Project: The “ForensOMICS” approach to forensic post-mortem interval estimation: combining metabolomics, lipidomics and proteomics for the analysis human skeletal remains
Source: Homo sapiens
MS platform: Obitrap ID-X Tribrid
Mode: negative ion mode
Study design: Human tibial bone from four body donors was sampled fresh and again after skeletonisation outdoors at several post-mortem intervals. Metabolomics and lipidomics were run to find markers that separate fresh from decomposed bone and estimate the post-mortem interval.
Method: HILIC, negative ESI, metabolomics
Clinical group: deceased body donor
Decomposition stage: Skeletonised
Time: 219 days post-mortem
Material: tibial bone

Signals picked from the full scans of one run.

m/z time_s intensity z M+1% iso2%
757.609 564 3.7e4 - - -
678.970 564 3.7e4 2 49 -
896.581 564 2.9e4 - - -
856.684 564 2.9e4 - - -
802.589 564 1.6e5 1 58 49
948.594 564 9.3e4 1 60 25
778.558 564 8.3e4 - - -
591.570 564 6.7e4 1 48 -
870.578 564 6.2e4 1 60 43
942.577 564 5.4e4 1 54 -
1016.580 564 4.5e4 - - -
1047.744 564 3.7e4 - - -
810.611 564 3.7e4 1 69 -
753.637 564 3.2e4 - - -
794.557 564 3.1e4 1 54 -
838.641 565 4.2e4 - - -
870.673 565 3.6e4 - - -
923.754 565 3.6e4 - - -
938.565 565 3.3e4 - - -
974.662 565 3.1e4 - - -
565.554 565 4.9e4 - - -
678.469 565 4.6e4 1 40 -
890.690 565 3.5e4 - - -
827.509 566 3.1e4 - - -
524.036 566 5.0e4 - - -
530.886 566 4.8e4 - - -
617.585 566 3.4e4 - - -
978.759 566 2.8e4 - - -
1048.773 567 7.9e4 1 61 -
694.538 567 3.4e4 - - -
950.773 567 3.2e4 - - -
868.685 568 8.6e4 1 73 -
1011.685 568 4.2e4 1 70 -
855.557 568 3.0e4 - - -
398.885 568 2.9e4 - - -
949.770 568 2.9e4 - - -
572.429 568 2.8e4 - - -
358.859 568 2.8e4 - - -
687.663 569 2.7e4 - - -
682.508 570 5.5e4 - - -
501.477 570 3.9e4 - - -
694.595 570 3.0e4 - - -
785.627 571 9.2e4 1 64 20
874.696 571 4.3e4 1 61 -
778.615 571 4.2e4 1 62 -
627.476 571 3.3e4 - - -
1086.728 571 3.0e4 1 101 -
1129.747 571 3.0e4 - - -
630.557 571 1.5e5 1 48 36
1018.737 571 1.4e5 1 57 23
1061.759 571 1.3e5 1 57 26
657.576 571 5.2e4 - - -
832.641 571 4.7e4 - - -
824.609 571 4.2e4 1 58 -
645.559 571 3.5e4 - - -
730.610 571 2.8e4 - - -
612.387 572 2.8e4 - - -
884.679 573 6.6e4 1 62 -
752.599 573 1.0e5 1 37 -
799.592 573 5.5e4 1 34 -
714.415 573 4.0e4 - - -
377.242 573 3.3e4 - - -
637.586 574 1.2e5 1 35 -
759.521 574 1.1e5 - - -
877.550 574 8.4e4 1 88 44
627.557 574 5.8e4 - - -
670.472 574 3.9e4 2 112 -
760.615 574 3.2e4 - - -
651.368 574 2.7e4 - - -
746.589 574 1.1e5 1 51 -
865.586 574 9.3e4 - - -
792.578 574 8.8e4 1 73 -
757.545 574 3.7e4 - - -
723.624 574 3.0e4 - - -
857.674 575 8.9e4 1 60 -
580.864 575 2.9e4 - - -
566.901 575 2.9e4 - - -
840.563 576 1.0e5 1 60 37
898.695 576 7.6e4 1 70 -
850.596 576 7.2e4 1 54 39
828.598 577 1.3e5 1 58 23
672.569 577 1.2e5 1 47 -
794.610 577 9.7e4 - - -
753.633 577 6.7e4 1 53 -
743.613 577 6.4e4 - - -
772.581 577 5.1e4 1 43 -
750.541 577 3.8e4 - - -
894.719 577 3.6e4 1 62 -
748.543 577 3.3e4 - - -
694.591 577 2.9e4 - - -
771.546 577 3.1e4 - - -
908.552 577 3.0e4 - - -
557.455 578 3.7e4 - - -
840.601 578 3.0e4 - - -
720.569 578 3.9e4 1 50 -
664.586 579 9.0e4 1 53 -
849.658 579 7.1e4 1 53 43
925.770 579 6.1e4 1 62 -
917.646 579 4.2e4 - - -
989.646 579 3.7e4 1 67 -
730.524 579 1.5e5 1 37 16
940.666 579 1.3e5 1 48 19
995.661 579 1.1e5 1 49 -
713.413 579 6.9e4 - - -
1063.648 579 4.7e4 1 55 -
654.557 579 4.5e4 - - -
1008.654 579 4.1e4 1 65 -
799.661 579 3.5e4 - - -
655.561 579 3.3e4 - - -
979.759 579 2.8e4 - - -
957.648 579 2.8e4 - - -
862.650 580 1.5e5 1 45 44
630.557 580 1.1e5 1 47 35
693.537 580 9.5e4 - - -
774.635 581 5.9e4 - - -
776.638 581 3.3e4 - - -
498.845 581 3.2e4 - - -
784.664 581 8.9e4 1 53 -
605.405 581 5.5e4 1 39 -
685.477 581 2.9e4 2 110 -
987.693 581 2.9e4 1 71 -
662.474 582 3.6e4 - - -
951.785 582 3.6e4 1 75 -
729.543 582 6.7e4 1 47 -
775.638 582 6.1e4 - - -
962.631 582 3.0e4 - - -
417.284 582 2.7e4 - - -
712.643 583 1.1e5 1 49 -
826.635 583 8.1e4 1 52 -
683.504 583 5.3e4 1 43 -
830.535 583 6.5e4 - - -
1099.776 583 4.9e4 1 85 -
783.723 583 3.4e4 - - -
662.976 583 2.8e4 - - -
434.860 584 3.0e4 - - -
782.571 584 2.8e4 - - -
451.450 585 7.2e4 1 49 -
787.622 585 5.5e4 1 60 -
946.649 585 3.7e4 - - -
882.700 585 8.5e4 1 72 -
897.809 585 3.3e4 - - -
922.592 585 2.8e4 - - -
1075.776 586 3.0e4 - - -
700.581 586 2.9e4 - - -
579.570 586 1.3e5 1 39 -
919.597 586 8.2e4 - - -
744.626 586 5.9e4 - - -
618.351 586 3.8e4 - - -
492.896 586 3.5e4 - - -
717.566 586 3.2e4 - - -
670.588 588 3.4e4 1 66 -
944.620 588 3.0e4 - - -
924.672 589 9.1e4 1 69 -
1020.742 589 3.7e4 1 67 -
895.652 589 3.6e4 - - -
377.299 589 3.1e4 - - -
846.656 589 1.5e5 1 63 42
657.616 589 1.1e5 - - -
754.653 589 6.8e4 1 60 -
724.643 589 5.4e4 1 46 -
714.616 589 4.1e4 - - -
726.556 589 3.9e4 - - -
992.648 589 3.3e4 - - -
963.633 589 2.8e4 - - -
908.732 590 3.0e4 - - -
364.876 590 2.8e4 - - -
832.449 590 2.8e4 - - -
654.602 591 6.7e4 1 52 -
712.601 591 4.2e4 - - -
1076.806 591 3.2e4 1 52 -
793.608 591 2.8e4 - - -
807.593 591 1.3e5 - - -
731.628 591 1.2e5 1 56 -
728.538 591 7.3e4 - - -
758.594 591 6.5e4 - - -
786.626 591 6.1e4 - - -
646.611 591 5.8e4 1 48 -
715.618 591 4.8e4 1 40 -
700.596 591 4.4e4 - - -
750.575 591 4.3e4 - - -
705.595 591 3.9e4 - - -
723.630 591 3.8e4 - - -
674.581 591 3.7e4 - - -
978.760 591 3.6e4 - - -
912.679 591 3.6e4 - - -
766.615 591 2.8e4 - - -
861.701 592 6.6e4 1 53 -
828.589 592 5.5e4 - - -
726.538 592 5.0e4 - - -
658.621 592 4.6e4 - - -
698.584 592 3.8e4 - - -
677.480 592 3.6e4 2 95 -
903.601 592 2.7e4 - - -
855.648 593 3.5e4 - - -
932.601 594 9.9e4 1 58 -
794.615 594 7.7e4 - - -
708.610 594 7.1e4 - - -
760.524 594 6.0e4 - - -
922.575 594 4.6e4 1 47 -
836.659 594 3.4e4 - - -
